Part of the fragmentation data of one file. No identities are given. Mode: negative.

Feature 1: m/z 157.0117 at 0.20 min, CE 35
- 84.9903/2.2
- 89.0241/100.0

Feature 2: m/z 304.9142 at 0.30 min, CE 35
- 146.9612/7.6
- 174.9559/100.0
- 276.9195/5.3

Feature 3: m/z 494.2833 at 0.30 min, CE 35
- 447.2648/2.3
- 448.2774/100.0
- 449.2806/14.8

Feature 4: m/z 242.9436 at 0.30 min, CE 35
- 174.9559/100.0
- 175.9593/2.6

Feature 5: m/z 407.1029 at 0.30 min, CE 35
- 259.0861/100.0
- 260.0894/6.0
- 338.8578/6.9
- 338.9116/3.1
- 339.8369/2.2
- 352.8727/2.3
- 360.8935/3.6

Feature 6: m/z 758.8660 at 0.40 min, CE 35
- 248.9612/47.4
- 316.9484/78.1
- 317.9517/3.4
- 384.9355/74.7
- 385.9392/3.9
- 452.9229/90.0
- 453.9262/7.5
- 520.9099/94.2
- 521.9134/6.5
- 588.8972/100.0
- 589.9010/9.6
- 622.0114/4.8
- 656.8845/66.8
- 657.8887/5.4
- 686.7978/28.1
- 690.8293/8.3
- 724.8715/84.4
- 725.8750/7.9

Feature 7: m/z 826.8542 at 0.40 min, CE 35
- 248.9609/44.8
- 316.9482/86.4
- 384.9356/81.2
- 452.9228/100.0
- 453.9262/5.5
- 520.9101/96.5
- 521.9136/6.7
- 588.8972/99.7
- 589.9005/7.5
- 656.8848/72.9
- 657.8881/5.4
- 690.8292/5.1
- 724.8714/60.4
- 725.8760/7.7
- 736.8011/16.2
- 758.8182/6.9
- 792.8590/89.4
- 793.8630/7.8

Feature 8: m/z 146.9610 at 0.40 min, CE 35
- 90.9712/2.2
- 102.9486/2.8
- 118.9660/100.0

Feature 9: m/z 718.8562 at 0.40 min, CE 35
- 242.9439/8.9
- 310.9312/12.4
- 378.9185/30.6
- 446.9058/60.4
- 447.9088/2.9
- 514.8930/51.5
- 515.8960/3.0
- 582.8806/100.0
- 583.8831/9.6
- 650.8686/24.5
- 651.8713/2.9

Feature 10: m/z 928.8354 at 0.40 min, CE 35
- 316.9487/13.7
- 384.9359/23.6
- 452.9231/29.8
- 520.9103/64.8
- 521.9137/2.8
- 588.8976/62.4
- 589.9011/3.1
- 656.8848/100.0
- 657.8882/7.1
- 724.8720/58.2
- 725.8758/4.7
- 792.8592/67.3
- 793.8625/7.1
- 860.8465/21.8
- 861.8496/2.4

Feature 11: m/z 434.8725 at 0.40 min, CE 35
- 174.9560/3.8
- 304.9139/100.0
- 305.9168/4.4

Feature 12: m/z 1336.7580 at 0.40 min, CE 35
- 656.8842/19.6
- 724.8709/19.4
- 792.8586/36.1
- 860.8456/38.6
- 928.8327/62.1
- 962.8265/19.8
- 996.8200/76.4
- 1030.8137/45.7
- 1064.8075/100.0
- 1065.3090/22.7
- 1098.8018/45.2
- 1099.3029/25.3
- 1132.7953/71.1
- 1133.2963/21.7
- 1166.7896/25.1
- 1167.2897/18.6
- 1200.7828/36.4
- 1268.7699/17.9

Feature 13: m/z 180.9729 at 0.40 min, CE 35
- 112.9855/100.0

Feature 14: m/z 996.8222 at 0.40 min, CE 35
- 316.9484/15.3
- 384.9358/18.6
- 452.9231/40.7
- 520.9104/42.4
- 588.8977/91.8
- 589.9010/4.6
- 656.8850/60.1
- 657.8889/3.4
- 724.8723/100.0
- 725.8756/7.6
- 792.8596/66.0
- 793.8628/5.7
- 860.8469/58.5
- 861.8504/7.1
- 928.8344/20.3
- 929.8371/3.0
- 962.8282/2.3

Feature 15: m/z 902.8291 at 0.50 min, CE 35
- 248.9611/23.2
- 316.9484/99.8
- 384.9357/91.0
- 452.9229/100.0
- 494.9104/12.5
- 520.9100/92.8
- 562.8984/13.7
- 588.8973/91.6
- 630.8849/24.9
- 656.8844/62.6
- 672.8587/12.1
- 724.8718/56.0
- 740.8461/15.5
- 792.8590/47.4
- 808.8322/19.3
- 860.8462/55.8
- 868.8330/14.1
- 876.8197/25.0

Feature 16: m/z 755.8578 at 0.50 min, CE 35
- 248.9598/40.0
- 316.9472/59.1
- 378.9177/34.1
- 384.9347/63.6
- 446.9051/23.7
- 452.9221/66.5
- 485.0347/50.8
- 514.8924/36.7
- 520.9095/65.9
- 553.0221/38.0
- 582.8799/38.1
- 588.8968/53.5
- 621.0095/100.0
- 650.8672/27.1
- 656.8844/29.4
- 688.9966/40.5
- 718.8548/35.1
- 724.8716/30.8

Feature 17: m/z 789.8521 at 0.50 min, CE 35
- 248.9598/42.2
- 316.9471/68.4
- 378.9176/61.9
- 384.9346/62.2
- 446.9050/39.5
- 452.9221/70.8
- 514.8923/70.5
- 518.8889/56.6
- 520.9093/78.6
- 582.8798/61.6
- 586.8782/59.8
- 588.8966/73.4
- 650.8672/55.6
- 654.8653/100.0
- 656.8842/41.4
- 718.8548/50.0
- 722.8540/58.3
- 724.8715/38.3

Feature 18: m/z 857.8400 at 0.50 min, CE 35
- 316.9471/94.9
- 378.9176/70.1
- 384.9346/84.9
- 446.9051/55.1
- 452.9220/98.5
- 514.8923/70.0
- 520.9093/89.9
- 582.8800/87.7
- 586.8764/45.1
- 588.8966/100.0
- 650.8670/67.0
- 654.8663/49.0
- 656.8843/65.9
- 718.8548/62.7
- 722.8534/68.9
- 724.8715/46.3
- 786.8422/61.1
- 792.8589/50.4

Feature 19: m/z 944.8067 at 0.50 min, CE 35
- 316.9477/21.5
- 384.9350/34.0
- 452.9222/47.1
- 520.9094/82.8
- 536.8835/14.2
- 588.8968/100.0
- 604.8708/18.4
- 656.8839/98.0
- 657.8876/8.6
- 672.8578/50.2
- 724.8711/77.3
- 725.8748/8.3
- 740.8450/39.0
- 792.8584/44.3
- 808.8321/57.4
- 809.8357/9.9
- 860.8456/19.3
- 876.8199/19.9

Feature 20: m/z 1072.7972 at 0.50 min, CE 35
- 316.9474/49.6
- 384.9348/70.5
- 452.9222/82.0
- 520.9096/75.0
- 588.8971/72.2
- 656.8843/51.1
- 724.8716/50.1
- 792.8589/63.2
- 860.8462/64.1
- 894.8414/18.6
- 928.8339/100.0
- 936.8213/27.1
- 962.8267/18.6
- 970.8148/29.4
- 996.8206/73.5
- 1004.8095/22.6
- 1012.7958/19.3
- 1038.8009/25.4

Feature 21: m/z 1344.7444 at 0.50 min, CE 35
- 928.8324/34.4
- 962.8267/38.1
- 996.8198/69.1
- 1004.8071/31.2
- 1030.8137/73.0
- 1038.8008/44.4
- 1064.8076/100.0
- 1065.3092/32.1
- 1072.7947/56.3
- 1098.8016/66.4
- 1106.7881/60.5
- 1107.2900/30.2
- 1132.7950/74.6
- 1140.7825/52.8
- 1141.2834/31.1
- 1166.7885/33.4
- 1174.7758/35.3
- 1200.7825/38.8

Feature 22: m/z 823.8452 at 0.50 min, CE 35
- 248.9597/45.7
- 316.9471/85.5
- 378.9178/52.1
- 384.9347/75.2
- 446.9050/36.5
- 452.9221/99.9
- 514.8925/53.4
- 520.9094/82.0
- 553.0220/60.6
- 582.8800/50.4
- 588.8969/86.4
- 621.0097/43.0
- 650.8673/45.7
- 656.8842/48.3
- 688.9969/100.0
- 718.8549/38.2
- 786.8417/50.1
- 792.8591/42.8

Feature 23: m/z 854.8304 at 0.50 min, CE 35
- 242.9427/4.0
- 310.9302/8.7
- 378.9176/23.6
- 446.9050/36.2
- 514.8924/42.9
- 566.9021/2.2
- 582.8800/100.0
- 583.8828/6.5
- 650.8673/53.7
- 651.8704/4.2
- 718.8548/64.6
- 719.8579/7.8
- 786.8423/22.4
- 787.8463/3.3

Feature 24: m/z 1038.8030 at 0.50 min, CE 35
- 316.9476/69.9
- 384.9350/97.3
- 452.9222/100.0
- 520.9097/93.6
- 588.8967/94.2
- 656.8845/67.5
- 724.8710/55.0
- 792.8585/57.5
- 860.8463/66.0
- 876.8188/20.7
- 902.8311/21.9
- 928.8335/72.9
- 936.8203/22.7
- 944.8069/22.0
- 970.8139/17.1
- 996.8209/78.2
- 1004.8067/40.4
- 1012.7967/25.9

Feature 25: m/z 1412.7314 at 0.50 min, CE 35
- 996.8197/67.4
- 1030.8142/79.5
- 1038.8007/44.2
- 1064.8074/96.2
- 1072.7948/54.5
- 1098.8018/86.2
- 1099.3031/38.7
- 1106.7881/66.3
- 1132.7950/100.0
- 1133.2968/33.1
- 1140.7827/64.0
- 1141.2836/33.2
- 1166.7885/65.3
- 1167.2894/34.7
- 1174.7766/56.3
- 1175.2764/34.5
- 1200.7823/58.7
- 1208.7699/41.1

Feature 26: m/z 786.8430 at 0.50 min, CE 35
- 242.9429/9.0
- 310.9304/9.3
- 378.9178/43.7
- 446.9053/27.3
- 514.8926/100.0
- 515.8954/6.9
- 582.8801/66.9
- 583.8831/5.1
- 650.8675/85.5
- 651.8702/10.9
- 718.8553/26.7
- 719.8583/4.0

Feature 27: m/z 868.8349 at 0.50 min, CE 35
- 248.9609/36.6
- 316.9482/94.3
- 384.9355/84.7
- 452.9227/100.0
- 468.8969/6.9
- 520.9099/91.7
- 521.9135/7.2
- 536.8840/9.9
- 588.8972/96.8
- 589.9007/8.3
- 604.8711/14.2
- 656.8844/64.3
- 672.8585/14.9
- 724.8716/73.4
- 725.8750/7.3
- 740.8455/13.7
- 792.8588/58.7
- 808.8329/21.4

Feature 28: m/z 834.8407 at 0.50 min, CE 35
- 248.9610/47.5
- 316.9482/99.5
- 384.9355/86.4
- 426.9233/16.5
- 452.9227/100.0
- 520.9099/92.9
- 536.8840/10.6
- 562.8962/23.7
- 588.8971/90.9
- 589.9009/7.9
- 604.8710/15.3
- 630.8856/13.2
- 656.8842/62.9
- 672.8578/16.4
- 724.8714/45.9
- 740.8455/18.4
- 792.8588/52.7
- 808.8326/31.3

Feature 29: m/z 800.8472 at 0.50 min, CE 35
- 248.9609/54.4
- 316.9482/95.5
- 384.9355/86.3
- 452.9227/98.9
- 453.9263/6.7
- 468.8963/8.4
- 520.9099/98.0
- 521.9137/7.5
- 536.8839/13.5
- 588.8971/100.0
- 589.9010/8.1
- 604.8711/18.9
- 656.8843/84.7
- 657.8881/8.6
- 672.8581/14.4
- 724.8715/58.4
- 725.8752/6.3
- 740.8456/23.0

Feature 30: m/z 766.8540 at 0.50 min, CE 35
- 248.9610/61.4
- 316.9483/97.9
- 384.9355/86.9
- 426.9236/28.9
- 452.9227/98.5
- 468.8968/8.9
- 494.9097/46.1
- 520.9100/97.5
- 536.8836/12.4
- 562.8972/42.2
- 588.8972/100.0
- 604.8712/22.5
- 630.8854/50.3
- 656.8843/56.3
- 672.8580/22.3
- 698.8734/9.9
- 724.8716/51.6
- 740.8455/42.6
